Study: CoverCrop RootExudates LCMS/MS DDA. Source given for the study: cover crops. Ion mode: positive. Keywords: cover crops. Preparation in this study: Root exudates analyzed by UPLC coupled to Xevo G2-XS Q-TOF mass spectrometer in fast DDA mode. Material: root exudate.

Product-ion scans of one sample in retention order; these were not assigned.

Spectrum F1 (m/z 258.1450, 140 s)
83.053   16
83.083   21
93.075   13
95.058   13
96.081   24
97.034   15
100.071   14
100.077   14
109.062   19
111.043   33
111.051   13
112.114   100
114.090   64
114.098   85
120.063   13
124.069   20
128.068   31
128.110   16
130.052   14
145.071   16
154.091   14
168.084   17
172.042   13
172.074   18
197.109   13
206.117   20
213.154   13
228.169   15

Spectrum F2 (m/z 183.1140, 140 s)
65.040   21
82.054   12
84.044   100
91.050   9
95.057   21
95.064   31
96.077   9
97.969   22
97.978   11
101.069   9
107.065   17
108.060   15
109.066   11
109.076   9
112.109   18
112.114   20
121.089   10
122.071   10
123.084   13
124.072   15
124.892   9
124.898   9
130.051   9
135.065   11
137.107   55
141.069   12
155.069   18
175.124   13

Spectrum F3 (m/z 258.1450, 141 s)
69.072   6
71.056   5
83.089   12
84.059   7
86.032   6
96.084   12
99.052   8
100.077   6
108.082   7
109.069   8
111.044   6
112.050   6
112.113   100
113.115   6
114.091   92
114.097   37
127.056   11
130.049   11
130.057   14
136.077   8
158.051   5
159.090   10
165.071   9
180.136   6
184.085   5
199.025   6
206.125   26
213.108   5

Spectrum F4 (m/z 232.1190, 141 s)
72.045   43
83.086   12
85.026   15
85.032   26
104.054   11
112.112   17
114.052   11
114.063   27
115.060   16
129.037   16
130.028   39
132.066   65
132.074   13
133.032   14
133.066   11
133.090   17
136.068   11
142.074   17
147.056   32
159.079   12
170.093   11
173.108   12
174.091   11
185.104   23
186.059   25
196.138   12
214.143   100
232.122   11

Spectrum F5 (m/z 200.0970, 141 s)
76.032   10
77.041   19
83.082   21
83.088   18
89.039   15
93.069   10
101.041   10
102.037   12
103.061   21
104.029   43
112.112   100
116.054   94
117.056   10
118.066   17
130.031   31
144.043   88
144.085   13
153.118   11
155.067   15
156.084   32
158.056   13
159.065   10
171.061   14
172.041   87
172.051   44
173.044   13
185.072   14
186.095   13

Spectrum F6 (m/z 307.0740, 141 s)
93.072   3
112.112   2
120.085   3
121.079   3
123.055   3
130.029   9
137.084   5
144.078   3
147.049   15
148.037   4
160.041   5
172.041   32
174.056   44
175.043   2
175.060   3
186.055   100
187.060   6
190.098   2
191.129   3
200.034   5
204.029   7
204.039   3
204.070   6
209.147   2
219.156   5
232.061   37
233.067   4
235.137   4

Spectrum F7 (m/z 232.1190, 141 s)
55.055   9
84.046   20
85.028   37
98.100   9
103.053   9
106.071   12
107.050   13
112.114   24
114.059   33
119.049   15
120.075   12
130.029   27
130.063   11
132.063   35
132.072   13
133.076   11
136.075   18
144.085   22
148.041   16
160.094   15
174.070   9
185.118   10
186.061   21
187.086   14
188.079   17
189.103   10
214.081   10
214.143   100

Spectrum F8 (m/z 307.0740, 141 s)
76.049   3
130.023   3
130.030   3
131.037   4
135.064   3
143.081   2
144.050   3
146.060   3
147.045   5
148.038   6
162.063   3
172.041   26
174.056   41
175.061   3
175.070   2
175.089   2
185.086   3
186.055   100
187.060   5
187.075   3
188.074   3
200.034   5
204.030   9
204.063   3
222.105   2
232.064   44
233.060   3
233.068   5

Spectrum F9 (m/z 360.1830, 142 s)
98.059   8
102.057   11
112.078   9
112.112   100
113.115   13
120.083   7
130.051   17
140.072   17
140.140   12
140.146   25
140.153   10
143.081   8
144.066   16
144.076   12
147.077   49
156.082   8
177.088   67
177.103   11
184.134   76
189.090   22
206.131   11
217.125   9
227.160   12
242.151   26
243.122   9
260.161   29
261.108   9
271.127   8

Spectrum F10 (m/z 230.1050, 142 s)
83.082   20
83.089   34
84.045   72
84.052   20
86.095   15
88.045   18
91.051   14
93.041   20
93.070   17
102.053   24
112.036   35
112.044   19
112.111   64
117.056   26
120.055   39
120.061   15
123.045   15
130.050   100
130.090   32
131.034   18
131.064   19
132.087   16
134.060   21
147.100   16
148.059   20
148.070   22
149.078   15
212.148   15

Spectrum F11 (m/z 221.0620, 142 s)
77.038   3
91.055   31
103.054   100
104.059   6
117.058   4
117.065   2
118.065   21
118.075   4
119.072   3
120.081   94
121.084   4
121.097   3
130.067   5
132.079   2
148.111   2

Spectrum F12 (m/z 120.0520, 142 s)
51.027   3
65.041   7
77.040   100
78.042   5
79.054   3
91.054   31
93.066   5
102.051   10
103.054   86
104.053   8
104.063   5
118.064   10
118.070   3

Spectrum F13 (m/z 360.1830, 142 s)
96.085   11
100.116   14
102.054   7
110.063   9
112.113   100
113.116   9
114.063   9
130.050   13
140.145   14
145.070   9
147.079   44
160.071   23
177.087   65
184.130   24
184.142   18
189.086   14
189.096   14
206.123   10
206.135   13
217.103   7
217.121   9
224.140   8
242.152   42
260.162   14
261.111   8
271.133   11
316.187   8
343.197   15

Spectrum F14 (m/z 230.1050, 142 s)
55.057   19
81.073   16
83.086   57
84.045   72
102.053   21
103.056   23
112.112   100
113.023   25
118.067   38
120.056   65
124.057   19
130.050   53
130.075   20
130.083   16
131.057   21
134.069   21
142.128   23
148.058   25
148.068   16
148.087   21
149.071   25
155.079   15
157.080   18
185.110   21
186.095   24
202.075   15
203.101   17
212.168   23

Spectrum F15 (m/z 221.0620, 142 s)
77.040   7
91.054   25
93.071   5
94.071   2
103.055   100
104.059   3
117.057   3
117.067   3
118.064   15
118.072   3
119.069   2
120.044   3
120.081   58
121.088   7
130.067   3
146.098   2
161.095   2

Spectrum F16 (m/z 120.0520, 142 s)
51.023   2
62.999   4
65.040   7
77.040   100
78.041   7
78.045   15
79.051   4
91.055   53
92.054   7
93.044   4
93.065   4
96.057   4
103.028   2
103.056   60
104.053   14
104.065   3
106.068   3
118.067   5

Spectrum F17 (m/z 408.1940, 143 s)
85.026   3
114.055   4
177.099   2
226.144   16
244.155   100
245.158   9
262.164   11
262.180   2
390.178   2
390.215   8

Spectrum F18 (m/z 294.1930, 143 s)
83.087   15
97.077   3
100.113   100
105.049   3
109.067   4
109.079   3
112.088   3
112.112   5
124.112   2
125.076   4
133.071   4
135.063   3
143.081   3
144.082   5
152.078   4
163.039   5
169.100   3
169.111   9
172.086   3
178.070   5
178.100   2
191.086   3
199.124   3
220.166   3
222.145   3
251.187   17
278.183   3
294.191   3

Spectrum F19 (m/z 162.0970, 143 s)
77.037   16
77.043   9
79.054   9
80.049   79
81.055   6
91.063   8
93.034   6
95.057   9
103.063   14
106.064   12
108.058   5
109.073   6
117.053   8
118.068   6
119.035   6
120.074   8
120.082   9
121.089   35
121.097   13
131.076   8
132.079   12
133.027   8
135.091   6
146.038   7
146.096   100
147.068   12
147.094   11
147.105   28

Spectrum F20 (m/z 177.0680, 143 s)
77.044   16
79.058   10
91.055   10
95.061   9
95.093   8
105.069   9
106.062   10
117.033   10
118.064   16
120.046   8
120.081   35
121.086   94
121.094   100
123.064   9
130.067   9
134.060   9
134.095   60
134.105   16
135.108   21
135.114   8
136.077   8
145.058   7
145.087   34
148.113   40
150.086   9
160.047   13
160.111   8
161.100   14

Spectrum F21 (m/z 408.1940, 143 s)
144.064   3
226.144   15
228.160   2
244.155   100
245.157   8
262.171   11
372.200   3
390.210   9

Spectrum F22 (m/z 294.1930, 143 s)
83.086   17
84.082   4
86.100   3
100.113   100
101.118   10
110.099   3
112.112   7
121.072   3
123.052   3
126.131   4
132.077   5
134.060   3
135.091   3
143.079   4
146.101   3
147.089   4
151.074   4
151.134   3
163.039   3
166.074   3
168.070   4
169.111   3
190.081   3
205.139   4
222.151   5
245.148   3
248.128   3
251.190   8

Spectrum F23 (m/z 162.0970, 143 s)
68.051   4
77.041   15
79.053   8
80.049   57
80.055   12
91.053   5
92.050   5
94.070   5
106.065   11
106.074   5
113.047   8
117.067   5
118.067   9
119.058   5
120.077   7
120.084   11
121.034   4
121.086   17
121.096   20
131.074   9
132.080   10
133.078   6
133.092   6
134.100   7
135.070   7
146.097   100
147.097   13
147.105   7

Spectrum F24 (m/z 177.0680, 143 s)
58.046   5
76.050   8
77.037   4
77.040   7
91.055   5
93.055   4
93.061   5
94.066   5
95.066   3
102.062   3
105.038   3
107.076   7
115.065   3
117.070   3
120.080   5
120.087   16
121.088   100
133.066   4
133.074   6
133.088   4
134.095   15
134.101   11
135.032   3
136.082   4
145.088   6
148.111   13
150.093   3
160.114   9

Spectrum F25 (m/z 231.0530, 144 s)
55.055   20
72.045   61
79.056   18
83.058   23
83.090   27
84.090   15
85.027   21
111.055   18
113.113   18
114.061   30
120.057   21
128.074   15
130.023   26
130.030   58
130.067   30
131.035   30
132.064   71
159.100   18
160.040   19
160.109   15
173.075   38
174.092   35
184.142   19
185.071   33
185.081   16
186.057   55
186.108   21
214.145   100

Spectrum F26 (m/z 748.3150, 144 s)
244.153   14
244.165   4
730.315   100
731.318   23
748.324   76

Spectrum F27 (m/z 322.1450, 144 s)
83.090   5
102.054   11
102.060   6
112.114   52
113.116   8
121.040   36
139.051   100
140.140   7
144.079   5
149.081   8
160.074   8
160.117   8
161.069   9
161.083   8
179.079   24
182.085   8
184.131   13
189.089   6
202.107   8
203.099   7
204.098   7
204.111   11
211.067   6
222.088   21
223.148   14
232.104   6
240.096   11
305.155   6

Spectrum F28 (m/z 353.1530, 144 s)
74.028   5
96.047   5
96.057   9
98.076   3
98.102   3
102.054   5
112.112   5
113.125   5
114.066   100
115.068   4
116.083   4
121.065   5
142.133   4
145.065   3
149.071   3
155.057   3
156.149   3
166.057   3
193.093   4
215.114   56
216.110   3
216.125   9
223.137   3
234.123   4
254.102   4
266.096   3
308.159   5
335.170   4

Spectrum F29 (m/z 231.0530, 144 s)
72.046   23
84.091   10
85.024   12
85.029   15
104.031   11
112.039   16
113.043   13
114.054   34
114.063   10
114.091   24
121.082   12
124.082   10
130.029   41
132.060   15
132.067   32
135.089   11
147.072   13
149.114   11
158.062   14
159.091   11
161.083   13
163.073   10
173.084   15
186.058   22
186.101   26
186.119   22
203.076   10
214.145   100

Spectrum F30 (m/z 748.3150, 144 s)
244.147   5
244.156   17
262.168   3
730.312   100
731.316   28
748.325   95

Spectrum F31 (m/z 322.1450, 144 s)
83.089   8
102.054   12
102.067   6
112.110   21
112.118   6
121.039   12
121.048   14
128.069   5
135.056   6
139.051   100
142.088   4
146.062   5
147.082   4
147.094   5
155.102   4
161.086   4
162.135   4
170.088   5
174.097   5
179.082   34
180.088   6
184.133   9
191.158   4
200.144   5
222.093   6
240.054   5
240.104   9
273.138   5

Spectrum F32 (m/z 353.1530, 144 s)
84.049   3
96.057   27
97.060   4
112.110   4
112.115   8
114.066   100
114.098   3
115.066   6
115.074   3
121.065   7
128.074   6
135.102   4
138.059   3
145.065   4
150.096   3
154.053   3
166.091   3
168.103   3
170.099   4
189.078   4
206.122   3
215.114   58
216.116   4
235.164   3
252.129   4
252.138   6
309.187   3
336.159   4

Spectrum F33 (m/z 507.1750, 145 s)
118.069   5
120.083   12
136.077   5
144.077   8
144.085   13
156.080   9
164.071   9
165.053   6
168.085   5
182.089   10
183.080   5
186.089   8
228.103   22
228.115   5
246.110   11
246.121   6
247.115   7
260.097   6
264.121   41
264.138   8
270.114   100
271.113   14
272.094   8
281.123   5
290.104   17
308.109   8
308.121   11
453.163   12

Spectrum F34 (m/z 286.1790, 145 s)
83.087   3
84.081   2
93.046   2
112.113   46
114.093   2
147.088   2
148.083   4
158.082   2
166.984   2
173.070   3
184.146   2
185.070   2
186.056   2
201.085   3
213.064   6
213.074   2
222.060   8
222.067   22
222.081   3
223.050   5
223.063   3
240.077   100
241.080   16

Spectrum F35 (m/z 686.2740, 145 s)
214.146   25
215.146   2
232.157   15
255.051   4
346.192   3
364.205   4
668.276   100
669.281   20

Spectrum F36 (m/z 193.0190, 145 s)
65.039   5
78.033   2
83.060   3
83.065   3
84.046   2
93.035   14
106.066   5
107.073   8
111.055   9
120.082   31
121.024   9
121.031   36
121.088   15
132.083   4
133.086   3
134.098   14
146.098   2
147.062   3
148.113   91
149.024   100
149.088   2
149.096   2
150.027   3
164.070   4
176.106   12
178.081   3
178.093   4
179.097   3

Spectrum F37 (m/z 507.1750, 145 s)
118.066   4
120.083   7
130.064   5
132.082   6
136.075   5
144.077   6
144.083   17
156.082   5
164.069   6
164.080   5
165.053   6
168.082   7
182.077   8
182.087   10
186.094   13
198.090   8
228.102   19
246.110   12
246.123   10
264.121   36
264.132   17
270.113   100
271.124   13
290.103   20
308.115   24
453.166   14
454.165   4
471.179   9

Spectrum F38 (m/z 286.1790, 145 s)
83.087   4
95.059   2
102.056   2
111.046   2
112.114   31
113.115   2
119.052   2
158.086   3
168.069   2
175.109   2
213.064   10
213.078   3
222.067   31
223.041   2
223.063   5
223.079   3
240.077   100
241.080   8

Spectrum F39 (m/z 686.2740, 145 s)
97.028   2
214.144   17
232.155   20
233.160   2
255.044   2
255.059   3
364.206   3
668.277   100
669.282   29

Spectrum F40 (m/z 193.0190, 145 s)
65.041   3
77.037   6
83.059   3
91.051   3
92.051   3
93.032   3
93.038   4
105.035   3
106.063   5
106.069   5
107.076   7
111.060   5
120.081   20
120.088   5
121.024   10
121.034   14
121.086   14
121.092   9
132.082   6
134.099   14
147.103   4
148.112   100
149.024   69
150.025   6
176.105   7
176.114   6
176.139   5
179.092   5

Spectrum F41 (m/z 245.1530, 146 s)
83.089   6
91.052   5
91.061   2
96.089   2
99.045   4
100.074   2
100.114   100
101.115   5
106.064   2
107.072   2
111.044   6
112.109   4
112.115   14
114.089   4
114.097   5
118.064   4
119.057   5
128.072   4
130.062   6
134.099   3
136.071   5
144.082   3
146.088   4
147.051   3
158.066   3
182.158   3
227.102   3
228.161   19

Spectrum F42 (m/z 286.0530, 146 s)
112.112   7
188.089   3
213.064   11
214.072   3
222.067   34
223.065   3
240.077   100
241.081   11

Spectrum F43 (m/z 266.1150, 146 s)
69.048   15
74.057   8
91.059   7
93.068   12
107.054   10
110.072   60
112.111   10
120.081   10
121.108   7
124.085   8
135.091   7
136.032   7
136.076   9
138.066   25
152.077   7
156.078   13
163.045   11
163.124   8
166.059   12
167.045   69
167.057   13
167.082   11
167.099   11
184.072   100
185.080   9
206.165   7
208.104   6
249.119   7

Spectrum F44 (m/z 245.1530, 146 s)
72.047   3
82.069   3
83.054   4
83.086   9
91.055   5
92.060   2
99.043   5
100.075   3
100.080   8
100.113   100
101.056   3
101.066   4
111.044   8
112.113   21
114.092   11
117.056   3
118.067   5
120.087   3
130.064   3
131.069   2
134.096   3
136.078   4
140.076   3
143.088   3
146.087   3
182.153   7
210.160   3
228.159   14

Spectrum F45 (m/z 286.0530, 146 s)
112.110   3
112.117   3
213.067   8
222.067   29
223.068   3
240.077   100
241.081   12

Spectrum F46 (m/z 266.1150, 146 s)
74.057   6
83.088   9
87.045   7
95.064   15
104.047   7
104.059   6
105.072   10
108.040   6
110.073   48
112.116   6
118.062   7
120.082   7
131.060   5
136.043   5
136.114   6
138.060   6
138.074   7
146.089   5
156.093   6
157.097   5
166.060   6
166.068   9
167.042   29
167.051   21
167.085   6
168.050   9
184.072   100
185.079   6

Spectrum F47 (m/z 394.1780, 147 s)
70.063   3
96.049   4
112.112   4
112.121   2
133.066   3
144.064   3
156.063   5
156.073   3
157.070   4
196.127   4
219.145   4
226.146   17
226.155   7
232.108   2
244.155   100
245.144   3
245.155   8
262.166   7
332.228   5
335.177   3
358.174   2
358.185   3
362.158   2
376.199   15
377.135   2
377.195   3
377.205   5
377.222   4

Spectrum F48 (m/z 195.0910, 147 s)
80.050   8
89.057   7
95.059   10
106.070   12
106.121   8
107.071   12
108.050   13
111.069   13
113.072   17
120.080   6
122.096   8
123.091   5
126.094   6
130.065   8
133.086   8
135.096   17
147.089   6
148.111   16
148.119   22
149.106   32
149.117   100
150.089   13
150.100   8
154.071   8
167.077   13
168.087   9
177.108   5
178.083   8

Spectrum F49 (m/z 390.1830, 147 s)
86.101   6
91.060   6
99.049   9
112.114   5
114.062   4
118.054   5
122.060   5
128.075   8
130.075   8
148.084   7
179.070   7
184.106   8
185.074   12
189.088   4
204.108   6
226.143   32
227.145   5
244.155   100
245.158   10
248.167   5
255.122   4
259.150   8
271.139   5
272.148   5
273.138   5
289.170   6
345.207   4
355.132   4

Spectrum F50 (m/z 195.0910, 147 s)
77.039   12
79.058   13
89.059   43
91.062   10
93.074   13
95.052   12
95.058   12
96.052   13
103.042   17
107.048   11
108.029   12
109.032   15
120.083   11
121.089   15
132.045   11
132.084   11
134.073   11
134.094   10
135.090   18
137.068   13
138.093   11
140.067   12
149.116   100
150.089   23
160.078   21
167.074   11
168.107   11
177.108   12

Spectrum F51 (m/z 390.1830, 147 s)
76.056   17
110.057   22
112.109   20
114.066   26
129.071   21
132.075   20
139.129   34
144.067   33
147.082   35
148.091   26
157.050   17
177.101   18
179.066   28
187.127   19
195.108   21
217.099   20
226.146   50
228.161   46
230.109   20
233.065   19
244.154   100
245.149   19
245.158   21
253.099   17
259.140   18
359.191   18
373.209   21
373.263   19
